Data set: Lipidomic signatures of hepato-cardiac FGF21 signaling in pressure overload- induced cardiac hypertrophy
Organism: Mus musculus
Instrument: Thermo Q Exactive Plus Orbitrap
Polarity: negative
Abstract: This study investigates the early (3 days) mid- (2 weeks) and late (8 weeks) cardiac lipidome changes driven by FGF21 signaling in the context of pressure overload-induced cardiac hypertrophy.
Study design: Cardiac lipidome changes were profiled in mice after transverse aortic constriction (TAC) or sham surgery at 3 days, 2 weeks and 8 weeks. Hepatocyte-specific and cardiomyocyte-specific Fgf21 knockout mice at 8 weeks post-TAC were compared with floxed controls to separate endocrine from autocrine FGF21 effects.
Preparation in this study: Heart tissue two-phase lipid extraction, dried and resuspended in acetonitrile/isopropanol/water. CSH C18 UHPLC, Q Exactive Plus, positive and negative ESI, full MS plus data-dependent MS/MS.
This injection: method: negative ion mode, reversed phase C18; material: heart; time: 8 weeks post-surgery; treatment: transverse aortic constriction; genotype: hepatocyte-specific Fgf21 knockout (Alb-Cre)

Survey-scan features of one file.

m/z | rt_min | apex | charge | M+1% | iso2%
174.955 | 6.88 | 1.0e5 | - | - | -
543.047 | 6.88 | 7.1e4 | - | - | -
563.033 | 6.88 | 6.0e4 | - | - | -
890.593 | 6.89 | 2.0e5 | 1 | 69 | -
279.172 | 6.89 | 8.7e4 | - | - | -
429.037 | 6.89 | 6.2e4 | - | - | -
172.097 | 6.90 | 3.8e5 | - | - | -
193.926 | 6.90 | 9.4e4 | - | - | -
819.538 | 6.90 | 8.4e4 | - | - | -
156.065 | 6.90 | 7.0e4 | - | - | -
164.888 | 6.92 | 1.3e5 | - | - | -
985.512 | 6.92 | 9.7e4 | - | - | -
160.888 | 6.92 | 5.9e4 | - | - | -
762.601 | 6.93 | 2.1e5 | 1 | 63 | -
221.129 | 6.93 | 1.5e5 | - | - | -
342.856 | 6.93 | 7.1e4 | - | - | -
984.513 | 6.93 | 6.9e4 | - | - | -
950.559 | 6.93 | 6.8e4 | 1 | 77 | -
332.998 | 6.93 | 6.4e4 | - | - | -
840.622 | 6.94 | 9.2e4 | - | - | -
369.036 | 6.94 | 7.6e4 | - | - | -
257.005 | 6.94 | 7.0e4 | - | - | -
793.559 | 6.96 | 9.4e4 | - | - | -
794.534 | 6.96 | 8.4e4 | - | - | -
776.561 | 6.96 | 7.5e4 | - | - | -
777.565 | 6.96 | 6.9e4 | - | - | -
171.019 | 6.96 | 6.5e4 | - | - | -
315.008 | 6.96 | 6.5e4 | - | - | -
615.046 | 6.96 | 6.3e4 | - | - | -
186.887 | 6.97 | 2.1e5 | - | - | -
209.004 | 6.97 | 6.5e4 | - | - | -
166.086 | 6.98 | 6.8e4 | - | - | -
303.007 | 6.98 | 6.1e4 | - | - | -
913.454 | 6.99 | 2.8e5 | 1 | 52 | 20
242.906 | 6.99 | 1.9e5 | - | - | -
291.007 | 6.99 | 1.1e5 | - | - | -
832.513 | 6.99 | 9.4e4 | 1 | 51 | -
940.406 | 6.99 | 8.6e4 | 1 | 84 | -
742.632 | 6.99 | 8.3e4 | - | - | -
939.406 | 6.99 | 7.2e4 | - | - | -
864.450 | 7.01 | 3.7e5 | 1 | 54 | 22
840.577 | 7.01 | 3.4e5 | 1 | 43 | -
942.405 | 7.01 | 1.3e5 | - | - | -
912.456 | 7.01 | 1.2e5 | - | - | -
204.989 | 7.01 | 9.2e4 | - | - | -
245.004 | 7.01 | 7.7e4 | - | - | -
447.028 | 7.01 | 7.4e4 | - | - | -
593.044 | 7.01 | 7.1e4 | - | - | -
230.988 | 7.01 | 6.7e4 | - | - | -
332.856 | 7.01 | 6.3e4 | - | - | -
202.993 | 7.01 | 6.3e4 | - | - | -
198.863 | 7.01 | 6.0e4 | - | - | -
226.994 | 7.02 | 8.3e4 | - | - | -
201.879 | 7.02 | 7.4e4 | - | - | -
212.910 | 7.02 | 7.3e4 | - | - | -
308.998 | 7.02 | 6.2e4 | - | - | -
178.858 | 7.03 | 2.0e5 | - | - | -
351.009 | 7.03 | 9.6e4 | - | - | -
216.853 | 7.03 | 7.4e4 | - | - | -
433.012 | 7.03 | 6.8e4 | - | - | -
782.535 | 7.03 | 6.5e4 | 1 | 77 | -
485.025 | 7.03 | 6.4e4 | - | - | -
184.858 | 7.03 | 6.0e4 | - | - | -
477.038 | 7.03 | 6.0e4 | - | - | -
787.598 | 7.05 | 2.0e5 | 1 | 47 | -
210.848 | 7.05 | 1.4e5 | - | - | -
839.619 | 7.05 | 1.3e5 | - | - | -
856.599 | 7.05 | 9.1e4 | - | - | -
283.001 | 7.05 | 8.3e4 | - | - | -
212.997 | 7.05 | 7.2e4 | - | - | -
338.858 | 7.05 | 6.5e4 | - | - | -
333.856 | 7.06 | 9.8e4 | - | - | -
936.407 | 7.06 | 6.1e4 | - | - | -
731.488 | 7.08 | 2.4e5 | 1 | 40 | -
844.535 | 7.08 | 8.3e4 | - | - | -
214.846 | 7.08 | 6.9e4 | - | - | -
178.857 | 7.10 | 3.1e5 | - | - | -
210.848 | 7.10 | 2.0e5 | - | - | -
176.858 | 7.10 | 1.3e5 | - | - | -
911.566 | 7.10 | 1.2e5 | 1 | 54 | -
890.389 | 7.10 | 1.0e5 | 1 | 90 | -
813.576 | 7.10 | 9.4e4 | - | - | -
253.119 | 7.10 | 7.5e4 | - | - | -
367.004 | 7.10 | 7.2e4 | - | - | -
886.390 | 7.10 | 6.6e4 | - | - | -
892.389 | 7.11 | 1.2e5 | - | - | -
776.544 | 7.11 | 1.1e5 | - | - | -
208.848 | 7.11 | 1.0e5 | - | - | -
945.415 | 7.11 | 8.1e4 | - | - | -
906.551 | 7.11 | 7.0e4 | - | - | -
200.997 | 7.13 | 1.1e5 | - | - | -
890.463 | 7.13 | 9.5e4 | - | - | -
736.552 | 7.13 | 7.9e4 | - | - | -
169.007 | 7.13 | 5.9e4 | - | - | -
814.501 | 7.14 | 2.6e5 | - | - | -
894.445 | 7.16 | 3.6e5 | - | - | -
717.518 | 7.16 | 1.7e5 | - | - | -
284.997 | 7.16 | 7.9e4 | - | - | -
896.444 | 7.17 | 3.1e5 | 1 | 43 | -
340.204 | 7.17 | 1.7e5 | - | - | -
747.182 | 7.17 | 1.3e5 | - | - | -
799.549 | 7.17 | 1.2e5 | - | - | -
745.842 | 7.17 | 8.8e4 | - | - | -
737.065 | 7.19 | 6.6e4 | - | - | -
327.233 | 7.20 | 1.0e5 | - | - | -
894.566 | 7.21 | 3.6e5 | 1 | 47 | -
293.179 | 7.21 | 9.5e4 | - | - | -
311.164 | 7.23 | 1.5e5 | - | - | -
925.474 | 7.23 | 1.2e5 | - | - | -
1488.044 | 7.23 | 1.1e5 | 1 | 116 | -
878.428 | 7.23 | 9.5e4 | - | - | -
279.172 | 7.23 | 9.1e4 | - | - | -
595.023 | 7.23 | 7.9e4 | - | - | -
326.188 | 7.24 | 2.6e5 | - | - | -
325.181 | 7.24 | 1.5e5 | - | - | -
815.504 | 7.24 | 1.1e5 | - | - | -
293.176 | 7.24 | 6.7e4 | - | - | -
333.018 | 7.24 | 6.4e4 | - | - | -
725.642 | 7.25 | 2.9e5 | - | - | -
210.848 | 7.25 | 2.5e5 | - | - | -
279.164 | 7.25 | 1.0e5 | - | - | -
181.856 | 7.25 | 8.6e4 | - | - | -
583.039 | 7.25 | 6.9e4 | - | - | -
543.046 | 7.25 | 6.7e4 | - | - | -
171.019 | 7.25 | 6.0e4 | - | - | -
158.892 | 7.27 | 2.6e5 | - | - | -
781.503 | 7.27 | 1.8e5 | 1 | 68 | -
206.850 | 7.27 | 1.8e5 | - | - | -
248.825 | 7.27 | 1.6e5 | - | - | -
924.472 | 7.27 | 1.5e5 | - | - | -
763.604 | 7.27 | 9.9e4 | - | - | -
474.286 | 7.27 | 9.0e4 | - | - | -
495.029 | 7.27 | 7.9e4 | - | - | -
213.846 | 7.27 | 7.7e4 | - | - | -
212.997 | 7.27 | 7.3e4 | - | - | -
231.005 | 7.27 | 7.0e4 | - | - | -
565.049 | 7.27 | 7.0e4 | - | - | -
154.991 | 7.27 | 6.9e4 | - | - | -
212.848 | 7.28 | 3.0e5 | - | - | -
954.405 | 7.28 | 1.4e5 | 1 | 53 | 54
925.453 | 7.28 | 1.4e5 | 1 | 80 | -
839.590 | 7.28 | 9.6e4 | - | - | -
309.174 | 7.28 | 7.4e4 | - | - | -
431.016 | 7.28 | 7.1e4 | - | - | -
615.046 | 7.28 | 7.0e4 | - | - | -
339.008 | 7.28 | 6.8e4 | - | - | -
211.846 | 7.30 | 9.6e4 | - | - | -
176.886 | 7.30 | 7.3e4 | - | - | -
848.582 | 7.32 | 3.2e5 | 1 | 52 | 19
182.860 | 7.32 | 2.9e5 | - | - | -
889.453 | 7.32 | 2.4e5 | 1 | 44 | -
211.849 | 7.32 | 1.5e5 | - | - | -
915.405 | 7.32 | 1.1e5 | 1 | 81 | -
808.550 | 7.32 | 9.9e4 | - | - | -
579.028 | 7.32 | 8.9e4 | - | - | -
497.024 | 7.32 | 7.1e4 | - | - | -
657.039 | 7.32 | 6.5e4 | - | - | -
160.973 | 7.32 | 6.3e4 | - | - | -
152.885 | 7.32 | 6.2e4 | - | - | -
603.048 | 7.32 | 5.9e4 | - | - | -
473.283 | 7.34 | 2.6e5 | - | - | -
179.859 | 7.34 | 2.4e5 | - | - | -
176.858 | 7.34 | 2.3e5 | - | - | -
161.912 | 7.34 | 1.1e5 | - | - | -
387.027 | 7.34 | 9.8e4 | - | - | -
289.012 | 7.34 | 8.4e4 | - | - | -
841.520 | 7.34 | 7.9e4 | - | - | -
657.056 | 7.34 | 7.8e4 | - | - | -
166.086 | 7.34 | 7.8e4 | - | - | -
559.041 | 7.34 | 7.6e4 | - | - | -
529.031 | 7.34 | 7.2e4 | - | - | -
567.028 | 7.34 | 6.9e4 | - | - | -
300.992 | 7.34 | 6.7e4 | - | - | -
369.000 | 7.34 | 6.6e4 | - | - | -
477.038 | 7.34 | 6.3e4 | - | - | -
659.035 | 7.34 | 6.0e4 | - | - | -
575.053 | 7.34 | 6.0e4 | - | - | -
746.615 | 7.36 | 3.8e5 | 1 | 28 | -
870.461 | 7.36 | 2.3e5 | 1 | 40 | -
920.460 | 7.36 | 2.1e5 | - | - | -
726.646 | 7.36 | 1.7e5 | - | - | -
709.647 | 7.36 | 8.7e4 | - | - | -
212.845 | 7.36 | 7.7e4 | - | - | -
327.181 | 7.36 | 6.4e4 | - | - | -
257.005 | 7.36 | 6.4e4 | - | - | -
305.023 | 7.36 | 6.4e4 | - | - | -
623.053 | 7.36 | 6.0e4 | - | - | -
888.450 | 7.38 | 2.7e5 | - | - | -
207.878 | 7.38 | 1.5e5 | - | - | -
150.888 | 7.38 | 1.1e5 | - | - | -
204.878 | 7.38 | 1.1e5 | - | - | -
609.039 | 7.38 | 7.8e4 | - | - | -
543.009 | 7.38 | 6.2e4 | - | - | -
867.596 | 7.39 | 2.4e5 | - | - | -
840.517 | 7.39 | 2.1e5 | - | - | -
182.855 | 7.39 | 1.9e5 | - | - | -
180.855 | 7.39 | 1.4e5 | - | - | -
214.851 | 7.39 | 1.4e5 | - | - | -
179.856 | 7.39 | 1.3e5 | - | - | -
208.848 | 7.39 | 1.0e5 | - | - | -
